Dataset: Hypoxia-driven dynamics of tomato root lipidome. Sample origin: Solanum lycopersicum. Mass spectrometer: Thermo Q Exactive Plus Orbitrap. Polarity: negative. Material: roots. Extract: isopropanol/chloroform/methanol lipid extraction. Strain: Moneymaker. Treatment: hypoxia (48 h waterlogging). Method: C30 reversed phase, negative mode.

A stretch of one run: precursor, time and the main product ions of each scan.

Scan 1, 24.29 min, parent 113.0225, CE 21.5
strong (>30%): 68.994

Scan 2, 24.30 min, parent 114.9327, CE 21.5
strong (>30%): 68.994 99.924 114.933
medium (5-30%): 97.930
weak (<5%): 80.891 89.076

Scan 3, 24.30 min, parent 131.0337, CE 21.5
strong (>30%): 87.044 113.925 131.034
medium (5-30%): 85.064 86.984

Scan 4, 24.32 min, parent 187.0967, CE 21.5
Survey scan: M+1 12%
strong (>30%): 125.096 187.097
medium (5-30%): 143.898 158.892 159.892
weak (<5%): 99.924 115.919 142.846 142.897 154.934

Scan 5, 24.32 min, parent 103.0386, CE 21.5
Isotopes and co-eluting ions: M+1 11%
strong (>30%): 57.033 70.069
medium (5-30%): 59.049 76.043 103.039

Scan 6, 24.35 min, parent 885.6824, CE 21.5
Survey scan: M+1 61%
strong (>30%): 63.900 69.047 82.919

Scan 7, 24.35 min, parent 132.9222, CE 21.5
strong (>30%): 115.919
medium (5-30%): 100.932 116.919 132.922
weak (<5%): 57.889 80.048

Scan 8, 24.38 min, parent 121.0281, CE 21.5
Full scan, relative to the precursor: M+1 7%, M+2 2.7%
strong (>30%): 121.028
medium (5-30%): 70.203 70.207
weak (<5%): 69.232 77.122 79.735 79.859 99.381

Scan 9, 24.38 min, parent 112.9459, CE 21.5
strong (>30%): 68.994

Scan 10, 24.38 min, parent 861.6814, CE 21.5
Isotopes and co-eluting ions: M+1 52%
strong (>30%): 70.934 157.006 159.898 164.043 186.147 232.253 254.760 341.213 363.432 466.407

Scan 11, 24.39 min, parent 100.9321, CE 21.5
strong (>30%): 99.924 100.925 100.932
weak (<5%): 101.023

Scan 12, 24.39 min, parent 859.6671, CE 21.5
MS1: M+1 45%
strong (>30%): 101.084 138.027 361.397 588.999
